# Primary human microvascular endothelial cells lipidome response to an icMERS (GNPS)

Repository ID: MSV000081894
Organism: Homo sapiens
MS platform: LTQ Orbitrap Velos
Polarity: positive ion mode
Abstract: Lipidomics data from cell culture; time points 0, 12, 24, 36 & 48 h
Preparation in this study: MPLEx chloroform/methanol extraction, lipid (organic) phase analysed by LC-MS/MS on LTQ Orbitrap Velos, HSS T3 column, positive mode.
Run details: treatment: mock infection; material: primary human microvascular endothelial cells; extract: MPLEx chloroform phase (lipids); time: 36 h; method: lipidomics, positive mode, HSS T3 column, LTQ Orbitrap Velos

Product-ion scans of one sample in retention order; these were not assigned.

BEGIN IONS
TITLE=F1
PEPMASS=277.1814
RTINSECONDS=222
149.063 4
165.051 6
193.139 3
203.089 8
217.236 4
219.159 4
221.129 100
231.118 3
249.180 8
259.190 33
END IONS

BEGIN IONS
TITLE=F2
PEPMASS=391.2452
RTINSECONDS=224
222.124 3
289.178 100
306.181 56
307.187 62
373.235 8
391.244 63
END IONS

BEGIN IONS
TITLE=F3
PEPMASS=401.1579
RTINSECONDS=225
119.055 6
201.095 30
255.118 5
265.088 100
311.159 5
313.150 6
329.151 30
383.101 88
384.112 5
392.692 10
END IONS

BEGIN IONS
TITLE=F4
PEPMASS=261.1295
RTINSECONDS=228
139.075 7
149.022 9
201.069 10
203.199 10
205.007 9
215.112 25
219.180 7
233.176 10
243.168 56
261.132 100
END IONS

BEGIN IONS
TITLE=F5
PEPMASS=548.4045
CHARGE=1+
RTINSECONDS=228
171.173 100
172.156 79
173.188 60
376.327 22
377.298 39
393.317 6
466.333 10
530.516 5
531.383 35
548.398 18
END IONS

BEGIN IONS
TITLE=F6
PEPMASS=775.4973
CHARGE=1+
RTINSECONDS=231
398.240 60
399.243 100
400.246 56
END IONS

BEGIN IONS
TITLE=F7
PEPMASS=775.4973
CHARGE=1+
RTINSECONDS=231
398.327 62
399.272 100
400.202 60
END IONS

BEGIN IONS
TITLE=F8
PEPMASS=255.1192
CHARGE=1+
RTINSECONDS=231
123.040 49
137.048 40
138.028 9
173.061 11
181.079 100
187.004 17
195.122 19
197.116 11
223.098 5
237.186 34
END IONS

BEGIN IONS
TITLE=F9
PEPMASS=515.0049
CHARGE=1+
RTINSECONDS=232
104.992 32
186.995 100
268.998 49
END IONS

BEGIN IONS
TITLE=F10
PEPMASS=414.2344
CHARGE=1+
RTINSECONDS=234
255.196 1
332.172 2
340.241 1
353.197 1
354.248 2
356.245 2
357.091 2
396.269 2
397.185 4
414.231 100
END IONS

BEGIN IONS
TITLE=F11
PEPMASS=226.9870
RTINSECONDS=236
63.028 10
145.007 59
167.092 10
169.089 41
181.219 13
191.179 41
195.120 20
208.168 33
209.153 100
210.227 9
END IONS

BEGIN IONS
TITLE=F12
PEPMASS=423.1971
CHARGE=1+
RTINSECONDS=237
251.140 25
291.236 26
335.235 32
341.070 92
349.267 31
363.259 100
365.329 31
378.411 36
405.275 36
415.056 25
END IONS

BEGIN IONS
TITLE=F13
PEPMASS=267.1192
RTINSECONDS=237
123.042 15
153.097 17
179.081 46
185.003 22
193.091 52
197.130 59
207.157 21
209.077 69
231.244 20
249.095 100
END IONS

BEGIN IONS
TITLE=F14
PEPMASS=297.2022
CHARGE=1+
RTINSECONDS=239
165.180 4
179.108 6
181.057 5
195.097 18
196.095 8
223.198 3
227.081 100
237.188 4
265.242 6
279.211 17
END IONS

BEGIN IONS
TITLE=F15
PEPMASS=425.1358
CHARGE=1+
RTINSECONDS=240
237.145 30
293.167 45
295.147 30
337.262 23
343.241 31
351.314 63
365.307 100
367.273 24
407.277 47
408.345 94
END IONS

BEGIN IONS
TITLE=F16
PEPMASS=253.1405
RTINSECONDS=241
123.044 22
179.041 12
183.097 18
193.097 12
195.099 31
197.064 10
207.143 9
217.199 12
221.074 12
235.134 100
END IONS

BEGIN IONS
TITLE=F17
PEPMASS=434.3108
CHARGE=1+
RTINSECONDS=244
322.904 16
334.774 16
350.285 10
376.151 100
388.374 19
389.306 55
399.167 12
416.279 47
417.229 62
426.016 11
END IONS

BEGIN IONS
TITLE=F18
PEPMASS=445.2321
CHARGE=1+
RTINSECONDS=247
195.070 62
253.173 77
255.166 32
311.218 40
313.247 63
371.267 100
385.273 52
427.102 32
429.117 91
436.934 40
END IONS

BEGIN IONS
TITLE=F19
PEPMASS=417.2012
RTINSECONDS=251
202.099 38
216.184 31
217.097 43
255.046 36
269.238 51
329.163 100
343.302 44
381.329 36
399.318 64
400.248 35
END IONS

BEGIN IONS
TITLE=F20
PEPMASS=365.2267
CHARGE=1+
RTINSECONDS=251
128.954 28
161.997 16
164.921 19
179.104 19
193.084 34
213.022 100
277.141 16
293.167 19
307.151 33
320.197 88
END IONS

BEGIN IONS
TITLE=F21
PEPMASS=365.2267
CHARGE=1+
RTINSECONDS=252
207.196 14
253.313 10
277.317 15
305.249 28
307.209 14
319.396 18
320.234 87
329.378 10
347.278 100
348.218 17
END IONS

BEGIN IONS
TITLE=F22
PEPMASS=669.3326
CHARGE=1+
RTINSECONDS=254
137.098 3
277.183 11
295.224 84
339.907 26
620.520 3
633.905 3
638.602 3
651.096 11
652.236 100
653.143 3
END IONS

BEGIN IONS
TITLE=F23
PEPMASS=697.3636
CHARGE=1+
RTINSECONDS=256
323.317 34
340.004 10
666.919 2
679.241 7
680.389 100
688.858 6
END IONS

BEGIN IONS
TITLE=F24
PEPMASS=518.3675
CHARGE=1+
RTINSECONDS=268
142.159 46
143.117 100
143.162 19
END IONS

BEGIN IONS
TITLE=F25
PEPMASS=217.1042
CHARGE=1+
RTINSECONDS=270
83.071 26
98.062 49
113.136 19
138.062 22
155.081 83
156.157 22
172.125 15
173.084 92
187.185 22
199.108 100
END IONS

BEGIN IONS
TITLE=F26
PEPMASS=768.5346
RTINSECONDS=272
392.362 5
393.385 8
663.381 2
708.433 3
723.572 4
733.529 6
738.697 4
751.386 100
752.029 4
760.001 5
END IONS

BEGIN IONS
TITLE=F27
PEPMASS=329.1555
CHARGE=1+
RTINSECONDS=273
123.151 12
137.043 29
181.128 18
183.070 34
195.109 14
197.089 52
251.009 12
252.971 19
255.132 100
311.246 15
END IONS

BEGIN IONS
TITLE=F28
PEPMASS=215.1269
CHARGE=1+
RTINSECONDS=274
97.119 100
99.119 43
121.082 17
123.108 52
138.120 14
155.117 31
179.226 14
181.181 16
187.114 14
197.135 52
END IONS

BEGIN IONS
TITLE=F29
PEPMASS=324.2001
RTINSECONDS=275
140.103 22
152.176 22
193.106 21
211.129 25
255.122 100
266.222 16
267.181 23
289.191 25
306.209 58
307.209 43
END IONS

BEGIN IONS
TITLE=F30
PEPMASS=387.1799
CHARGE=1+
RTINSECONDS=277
105.069 100
123.041 2
171.149 4
181.083 5
183.062 9
195.099 7
255.120 13
255.156 2
313.162 5
331.130 16
END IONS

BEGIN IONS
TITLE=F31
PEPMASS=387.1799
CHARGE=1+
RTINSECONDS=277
105.084 100
127.012 16
171.165 21
183.065 14
195.115 19
255.136 42
263.102 15
281.108 46
313.169 24
331.167 62
END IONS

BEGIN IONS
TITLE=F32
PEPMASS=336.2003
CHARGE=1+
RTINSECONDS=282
115.150 21
123.099 47
155.070 15
251.171 12
252.300 22
278.227 13
291.283 27
301.181 26
318.200 100
319.190 54
END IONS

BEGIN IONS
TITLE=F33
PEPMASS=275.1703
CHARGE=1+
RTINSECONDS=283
59.014 100
153.104 12
217.103 13
219.075 99
229.079 13
233.131 15
240.124 19
247.220 13
257.148 81
258.118 81
END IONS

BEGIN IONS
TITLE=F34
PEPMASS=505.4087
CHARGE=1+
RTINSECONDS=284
130.112 100
376.292 90
433.128 7
445.169 3
462.132 5
475.188 18
476.189 12
488.206 9
END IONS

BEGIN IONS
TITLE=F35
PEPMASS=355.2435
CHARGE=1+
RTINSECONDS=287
165.108 7
195.073 58
209.049 5
241.143 100
277.188 14
281.187 3
285.168 84
309.238 4
323.163 3
337.254 5
END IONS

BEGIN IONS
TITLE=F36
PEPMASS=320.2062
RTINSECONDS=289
97.130 8
113.056 19
123.096 9
139.108 10
185.065 22
235.153 10
245.031 14
285.174 37
302.124 36
303.139 100
END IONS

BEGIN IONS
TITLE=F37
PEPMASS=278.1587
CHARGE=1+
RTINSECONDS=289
149.059 33
164.106 27
165.056 17
177.163 15
178.121 32
192.159 48
221.116 58
222.120 100
260.164 20
275.154 16
END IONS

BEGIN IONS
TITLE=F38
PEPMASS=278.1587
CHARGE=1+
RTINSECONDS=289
123.139 10
181.227 15
192.229 11
204.192 14
215.154 88
221.222 18
222.221 55
243.221 16
260.185 100
261.128 55
END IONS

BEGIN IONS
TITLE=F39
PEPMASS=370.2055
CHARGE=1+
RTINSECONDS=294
89.039 8
133.037 9
177.083 19
221.092 6
265.117 23
309.228 3
352.315 9
353.208 100
END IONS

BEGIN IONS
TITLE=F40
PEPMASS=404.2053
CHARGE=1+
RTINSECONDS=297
123.041 28
137.057 25
183.062 16
197.078 33
198.082 33
255.119 32
256.123 49
272.117 16
330.161 39
404.210 100
END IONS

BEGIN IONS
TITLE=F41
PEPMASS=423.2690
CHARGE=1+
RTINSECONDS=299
377.262 22
378.264 100
END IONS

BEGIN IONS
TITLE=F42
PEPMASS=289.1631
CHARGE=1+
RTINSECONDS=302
167.204 10
229.245 13
231.082 14
233.127 8
243.232 17
247.242 11
253.231 12
261.228 10
271.217 100
272.159 36
END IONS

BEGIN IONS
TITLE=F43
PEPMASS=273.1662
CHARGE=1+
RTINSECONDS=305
218.107 3
239.120 23
257.072 100
END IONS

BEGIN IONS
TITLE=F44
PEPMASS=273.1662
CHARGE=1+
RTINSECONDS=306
171.115 12
203.181 11
213.117 57
215.201 17
226.985 17
231.292 13
237.136 15
245.192 9
255.185 92
256.192 100
END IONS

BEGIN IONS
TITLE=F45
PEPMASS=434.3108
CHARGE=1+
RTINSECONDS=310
169.164 7
333.247 14
371.311 10
376.244 100
388.250 9
389.217 43
399.306 13
416.373 25
417.211 11
425.818 12
END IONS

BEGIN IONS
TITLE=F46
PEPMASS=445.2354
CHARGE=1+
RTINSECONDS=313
137.044 13
181.086 26
195.105 73
239.211 16
253.144 62
255.244 14
311.235 36
313.178 48
371.219 100
385.293 23
END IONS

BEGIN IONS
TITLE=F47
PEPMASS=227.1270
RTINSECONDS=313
121.101 19
123.080 28
163.112 17
167.106 57
169.086 26
181.122 17
191.106 37
209.117 42
209.153 25
227.129 100
END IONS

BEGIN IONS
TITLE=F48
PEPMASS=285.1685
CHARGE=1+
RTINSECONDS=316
107.085 36
123.080 53
137.059 53
151.075 59
151.148 48
165.090 45
197.079 40
221.152 41
239.163 100
249.146 39
END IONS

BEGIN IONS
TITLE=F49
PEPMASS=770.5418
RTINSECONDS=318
394.359 21
395.280 40
398.227 23
519.772 11
526.299 11
651.268 14
735.519 27
740.468 23
752.472 47
753.466 100
END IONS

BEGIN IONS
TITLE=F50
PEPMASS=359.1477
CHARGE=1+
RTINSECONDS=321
91.054 36
105.033 3
275.177 3
302.185 100
303.188 63
343.224 2
END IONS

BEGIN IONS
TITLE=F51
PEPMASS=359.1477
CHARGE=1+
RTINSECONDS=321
91.083 23
97.053 11
127.029 26
144.991 20
249.025 30
251.083 89
267.070 44
302.222 100
303.221 93
341.160 41
END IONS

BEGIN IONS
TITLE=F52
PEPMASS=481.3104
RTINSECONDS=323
123.056 16
157.145 26
369.146 55
387.260 72
405.233 100
421.217 18
423.278 61
463.263 55
464.284 78
481.311 32
END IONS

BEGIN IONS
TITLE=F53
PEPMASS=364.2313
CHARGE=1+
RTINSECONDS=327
88.054 11
113.128 18
123.080 12
290.295 13
292.219 10
301.046 11
308.198 16
319.257 7
346.248 100
347.273 26
END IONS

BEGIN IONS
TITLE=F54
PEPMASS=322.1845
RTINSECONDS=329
151.072 16
220.108 44
221.150 25
222.155 16
237.145 7
238.117 21
251.161 89
252.164 47
277.190 100
304.165 43
END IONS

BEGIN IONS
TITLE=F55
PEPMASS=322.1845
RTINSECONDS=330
99.013 12
220.182 18
221.198 14
251.110 39
252.182 22
264.303 10
277.186 100
287.040 48
304.193 65
305.162 64
END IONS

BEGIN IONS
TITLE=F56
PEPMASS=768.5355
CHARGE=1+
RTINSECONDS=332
292.075 8
374.263 18
376.420 10
392.324 47
393.277 100
553.626 8
708.396 8
738.490 10
750.496 20
751.492 27
END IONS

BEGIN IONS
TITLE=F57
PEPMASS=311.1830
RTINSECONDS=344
123.156 10
195.101 19
237.115 12
251.158 17
253.138 15
255.188 9
265.184 12
275.204 10
279.254 8
293.164 100
END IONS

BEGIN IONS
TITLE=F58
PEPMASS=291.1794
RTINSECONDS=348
179.095 15
209.155 13
221.178 100
231.138 9
233.265 9
235.057 46
245.273 7
255.168 5
273.179 51
274.256 15
END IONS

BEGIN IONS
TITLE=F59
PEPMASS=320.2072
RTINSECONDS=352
97.057 6
185.172 8
195.091 8
227.113 8
245.075 10
274.180 8
285.011 17
302.185 23
303.143 55
320.203 100
END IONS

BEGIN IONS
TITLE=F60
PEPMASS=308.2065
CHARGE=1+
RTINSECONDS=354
207.127 100
224.116 41
225.208 8
251.173 4
252.225 4
262.234 6
273.218 9
290.238 44
291.170 35
308.208 43
END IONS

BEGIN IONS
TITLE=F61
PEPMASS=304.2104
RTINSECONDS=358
132.102 4
182.117 10
219.132 4
220.107 3
220.133 4
233.150 21
234.154 37
276.177 16
277.181 100
286.177 3
END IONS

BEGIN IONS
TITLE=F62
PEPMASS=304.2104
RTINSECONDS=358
99.060 9
169.124 10
211.139 37
233.184 14
234.141 26
269.228 25
277.177 20
286.162 53
287.135 100
304.206 92
END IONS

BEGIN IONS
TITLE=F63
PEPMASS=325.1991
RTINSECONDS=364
123.095 10
137.097 10
209.093 8
251.299 8
265.232 9
267.255 20
279.244 15
289.151 10
293.171 21
307.217 100
END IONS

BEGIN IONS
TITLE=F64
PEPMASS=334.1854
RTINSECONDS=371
101.083 8
115.043 7
171.202 10
250.086 39
251.130 18
260.167 9
264.239 9
306.184 15
316.216 100
317.178 24
END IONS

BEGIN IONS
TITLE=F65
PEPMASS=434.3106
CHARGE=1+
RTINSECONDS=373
92.871 6
99.043 8
112.864 5
117.945 6
128.968 5
134.119 6
198.089 6
255.909 7
376.259 100
434.312 55
END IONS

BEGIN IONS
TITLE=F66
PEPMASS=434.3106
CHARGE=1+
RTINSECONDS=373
97.100 7
333.030 7
350.320 8
371.371 11
376.234 100
388.220 7
389.221 29
399.376 12
416.230 39
417.292 18
END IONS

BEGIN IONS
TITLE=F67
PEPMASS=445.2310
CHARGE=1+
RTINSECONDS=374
123.041 47
181.083 45
195.099 42
197.115 53
239.125 38
255.119 76
255.156 67
313.197 100
371.238 63
385.255 62
END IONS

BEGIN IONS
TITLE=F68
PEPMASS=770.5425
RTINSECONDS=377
378.389 17
393.314 50
394.318 100
395.334 91
735.599 23
740.684 22
741.420 13
752.419 39
753.463 96
754.220 21
END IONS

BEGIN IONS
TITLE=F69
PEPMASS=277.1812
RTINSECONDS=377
109.101 5
149.059 14
155.106 3
165.054 15
193.122 5
203.118 3
221.117 100
249.146 3
259.132 3
259.167 3
END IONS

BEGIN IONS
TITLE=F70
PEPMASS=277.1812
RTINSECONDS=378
137.110 6
149.092 10
155.103 15
203.104 20
217.168 7
219.192 8
221.144 100
231.148 6
249.207 8
259.197 84
END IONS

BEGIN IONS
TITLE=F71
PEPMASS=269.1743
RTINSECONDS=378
109.101 19
123.080 19
123.116 14
137.096 17
195.137 100
209.153 14
223.169 16
233.152 27
251.163 24
251.200 24
END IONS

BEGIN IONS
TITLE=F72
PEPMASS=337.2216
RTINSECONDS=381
253.155 6
263.136 6
277.281 9
279.134 12
291.184 7
292.201 34
301.225 8
309.233 7
319.215 100
320.210 87
END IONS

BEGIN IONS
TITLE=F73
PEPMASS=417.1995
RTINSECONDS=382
265.111 16
329.089 13
357.178 15
370.299 15
371.241 13
372.230 16
382.195 13
385.168 13
399.248 100
400.244 34
END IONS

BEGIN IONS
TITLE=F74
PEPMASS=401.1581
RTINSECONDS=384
119.046 7
129.025 6
201.107 59
255.166 5
265.081 100
300.242 5
311.143 15
329.159 67
383.180 89
384.147 5
END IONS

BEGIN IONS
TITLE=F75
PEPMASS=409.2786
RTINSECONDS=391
277.172 20
292.203 10
293.176 22
309.338 20
336.343 10
339.282 10
349.230 14
351.232 8
391.310 42
392.289 100
END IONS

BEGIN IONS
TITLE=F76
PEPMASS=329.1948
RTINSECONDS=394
98.984 100
102.091 3
149.059 4
174.992 30
176.989 13
181.083 2
213.109 4
245.086 3
252.996 4
255.119 5
END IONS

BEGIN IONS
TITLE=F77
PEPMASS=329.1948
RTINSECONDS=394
175.016 13
177.006 5
213.069 6
250.989 52
253.010 100
255.172 5
269.164 6
271.172 6
311.209 32
312.235 7
END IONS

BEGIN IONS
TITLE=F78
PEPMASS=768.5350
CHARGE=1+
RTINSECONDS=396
376.442 21
377.415 5
392.301 35
393.234 100
543.419 6
588.451 6
649.531 6
750.815 18
751.662 19
759.799 11
END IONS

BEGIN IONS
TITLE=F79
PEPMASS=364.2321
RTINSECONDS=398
140.127 12
277.321 4
280.163 9
292.233 12
304.324 6
306.240 5
308.202 8
319.240 4
346.263 100
347.268 20
END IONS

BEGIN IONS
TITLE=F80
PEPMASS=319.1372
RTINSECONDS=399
149.046 12
219.092 10
221.158 12
249.125 33
259.173 10
261.164 15
273.099 100
277.186 14
301.198 95
302.208 16
END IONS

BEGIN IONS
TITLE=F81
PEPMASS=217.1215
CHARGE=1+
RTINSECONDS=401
133.121 7
135.113 14
149.102 100
157.175 7
159.102 30
161.196 36
173.137 29
175.125 63
189.156 95
199.244 99
END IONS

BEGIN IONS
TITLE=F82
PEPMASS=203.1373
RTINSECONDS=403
74.066 100
111.993 16
133.135 12
140.171 16
155.114 74
157.073 13
161.170 39
170.131 15
175.164 36
185.147 51
END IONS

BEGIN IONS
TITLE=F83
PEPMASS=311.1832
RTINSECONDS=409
123.073 10
195.161 27
237.179 11
251.175 22
253.167 10
265.197 13
275.204 14
279.172 9
283.127 8
293.199 100
END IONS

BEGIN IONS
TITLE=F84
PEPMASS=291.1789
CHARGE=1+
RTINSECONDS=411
209.050 100
210.173 35
221.197 10
222.244 12
236.097 28
256.188 9
257.206 11
273.274 10
274.216 78
275.163 52
END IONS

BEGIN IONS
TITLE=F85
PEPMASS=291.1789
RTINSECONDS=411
149.051 16
169.178 16
179.037 25
209.087 14
221.131 24
233.132 17
235.089 100
245.168 16
273.165 96
274.229 15
END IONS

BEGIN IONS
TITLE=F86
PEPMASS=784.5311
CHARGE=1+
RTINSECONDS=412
199.155 11
376.309 13
393.301 12
407.429 16
408.359 38
409.330 100
754.374 11
755.047 40
766.631 31
767.534 33
END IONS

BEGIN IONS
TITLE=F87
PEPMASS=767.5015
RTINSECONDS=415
292.208 8
374.254 11
376.253 13
392.232 100
392.841 2
648.558 5
749.620 5
750.559 4
END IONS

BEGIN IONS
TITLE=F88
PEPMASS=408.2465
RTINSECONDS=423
292.219 100
308.202 8
332.286 26
334.258 5
337.385 2
360.272 12
361.281 5
390.311 17
391.313 8
393.312 6
END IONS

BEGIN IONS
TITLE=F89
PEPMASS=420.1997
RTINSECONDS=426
99.042 2
283.058 6
318.343 2
336.252 7
369.276 2
376.373 2
385.203 6
401.376 3
402.350 37
403.212 100
END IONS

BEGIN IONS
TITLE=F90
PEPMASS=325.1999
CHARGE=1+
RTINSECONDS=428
243.096 20
268.182 12
280.297 21
281.249 12
284.226 11
290.292 13
294.257 17
307.280 13
308.240 100
309.194 50
END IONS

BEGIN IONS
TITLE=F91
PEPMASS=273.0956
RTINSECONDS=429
149.149 4
151.102 4
203.120 11
213.066 100
215.151 8
217.120 8
231.216 9
245.257 7
255.196 29
256.261 5
END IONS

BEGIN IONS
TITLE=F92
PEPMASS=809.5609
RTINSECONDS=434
398.313 30
434.226 100
649.551 29
751.733 24
779.579 27
791.558 28
792.504 99
793.570 25
800.544 54
801.245 23
END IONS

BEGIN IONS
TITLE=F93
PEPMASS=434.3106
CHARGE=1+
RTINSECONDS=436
123.119 7
127.107 6
350.362 9
371.307 10
376.290 100
388.264 21
389.231 71
392.332 11
416.221 33
417.217 32
END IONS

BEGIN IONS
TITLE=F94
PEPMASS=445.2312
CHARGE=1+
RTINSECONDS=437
295.183 20
329.305 24
371.270 28
376.306 23
377.338 24
382.371 20
385.452 29
427.336 100
428.348 42
429.226 45
END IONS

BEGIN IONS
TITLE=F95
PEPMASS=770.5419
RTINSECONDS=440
379.403 19
393.365 18
394.426 21
395.275 100
469.499 22
735.639 35
741.070 17
752.655 53
753.520 62
762.148 38
END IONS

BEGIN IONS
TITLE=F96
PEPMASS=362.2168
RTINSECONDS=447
97.111 15
113.035 17
123.064 12
247.208 17
248.230 19
291.101 12
292.240 24
306.207 21
344.237 90
345.209 100
END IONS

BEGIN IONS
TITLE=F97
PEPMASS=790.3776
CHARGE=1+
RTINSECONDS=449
117.091 8
265.251 7
352.278 7
398.240 93
399.243 100
414.237 53
415.239 61
605.550 69
656.250 8
661.988 7
END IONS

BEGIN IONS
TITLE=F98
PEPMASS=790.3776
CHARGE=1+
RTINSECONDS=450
398.228 27
399.249 26
414.221 11
415.210 10
605.583 100
772.564 4
773.549 9
END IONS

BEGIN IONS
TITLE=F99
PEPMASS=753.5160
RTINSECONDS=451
133.085 8
134.056 3
168.137 4
218.875 3
376.259 57
377.262 100
378.265 61
433.920 3
570.095 3
753.525 5
END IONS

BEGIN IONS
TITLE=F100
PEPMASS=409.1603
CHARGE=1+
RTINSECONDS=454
289.104 1
409.161 100
END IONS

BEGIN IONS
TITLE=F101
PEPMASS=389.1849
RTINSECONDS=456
105.051 100
106.049 60
107.031 17
127.004 15
264.076 11
265.067 17
282.092 27
283.093 40
333.106 18
371.237 21
END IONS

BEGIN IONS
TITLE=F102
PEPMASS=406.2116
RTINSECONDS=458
220.106 7
225.091 15
277.153 10
304.165 84
306.180 49
308.197 6
322.177 59
322.211 100
361.127 15
388.257 53
END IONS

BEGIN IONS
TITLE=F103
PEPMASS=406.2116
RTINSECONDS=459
227.187 5
304.171 66
305.240 9
306.254 19
322.223 29
347.238 5
361.240 9
387.369 9
388.287 100
389.202 63
END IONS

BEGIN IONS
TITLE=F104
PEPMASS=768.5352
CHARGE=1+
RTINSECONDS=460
376.273 16
377.122 15
383.383 16
393.359 100
394.368 40
467.441 12
468.426 16
749.930 13
751.461 16
752.463 45
END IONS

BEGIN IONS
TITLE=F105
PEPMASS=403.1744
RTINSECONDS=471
283.084 24
329.239 12
344.280 14
345.364 10
347.329 9
357.327 10
367.261 11
375.283 8
385.272 100
386.212 68
END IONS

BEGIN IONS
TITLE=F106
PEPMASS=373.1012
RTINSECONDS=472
290.226 11
309.307 10
313.208 32
316.298 10
317.154 54
327.215 16
337.329 13
354.303 20
355.264 100
356.311 22
END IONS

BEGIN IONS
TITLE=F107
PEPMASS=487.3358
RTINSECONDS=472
133.085 18
165.090 16
181.083 9
209.117 9
255.119 12
277.215 7
315.179 100
371.204 10
427.302 48
487.328 24
END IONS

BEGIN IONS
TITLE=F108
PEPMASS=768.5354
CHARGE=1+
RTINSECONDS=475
374.221 10
376.300 37
391.846 6
393.394 100
467.452 16
585.337 6
668.737 5
749.283 14
750.409 8
751.513 47
END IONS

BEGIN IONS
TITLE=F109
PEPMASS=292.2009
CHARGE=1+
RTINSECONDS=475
131.109 8
179.150 6
209.109 100
210.194 41
219.218 7
235.071 13
236.183 33
246.248 5
274.152 62
275.201 59
END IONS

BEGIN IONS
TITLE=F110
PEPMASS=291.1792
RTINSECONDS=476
149.097 16
169.172 18
179.097 25
209.121 13
221.187 20
235.129 100
245.181 8
249.176 11
263.247 8
273.182 75
END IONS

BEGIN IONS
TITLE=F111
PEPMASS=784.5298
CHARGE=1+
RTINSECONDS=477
398.391 32
408.391 24
409.317 89
601.648 17
749.454 17
754.264 20
755.101 100
766.748 62
767.609 43
776.159 21
END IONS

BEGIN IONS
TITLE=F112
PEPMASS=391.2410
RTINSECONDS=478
140.143 2
289.177 13
306.180 51
307.183 81
308.167 2
363.247 2
373.233 2
391.243 100
END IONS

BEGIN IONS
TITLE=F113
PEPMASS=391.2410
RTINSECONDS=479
223.224 2
289.222 100
306.217 43
307.213 55
308.235 8
316.265 3
363.284 4
373.307 13
END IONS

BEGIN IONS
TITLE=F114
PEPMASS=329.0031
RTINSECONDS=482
174.992 11
176.984 6
199.054 3
206.140 2
251.015 47
252.951 100
255.103 3
293.199 2
310.217 5
311.228 8
END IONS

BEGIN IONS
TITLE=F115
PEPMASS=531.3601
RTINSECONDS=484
376.224 5
471.278 15
501.225 15
514.265 100
514.976 3
END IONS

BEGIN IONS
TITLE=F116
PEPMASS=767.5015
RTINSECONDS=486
374.201 10
376.335 8
390.397 2
391.453 13
392.290 100
392.893 4
648.587 7
749.748 14
750.606 14
767.509 4
END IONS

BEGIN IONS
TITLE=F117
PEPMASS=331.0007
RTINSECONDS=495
116.120 24
123.129 5
149.077 5
175.026 11
177.030 13
209.065 5
253.017 100
255.023 57
275.090 14
313.203 34
END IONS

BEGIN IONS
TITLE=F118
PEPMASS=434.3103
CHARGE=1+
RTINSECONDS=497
123.101 4
135.113 3
165.198 3
371.204 4
374.331 4
376.296 100
377.188 5
389.381 4
416.497 12
417.342 10
END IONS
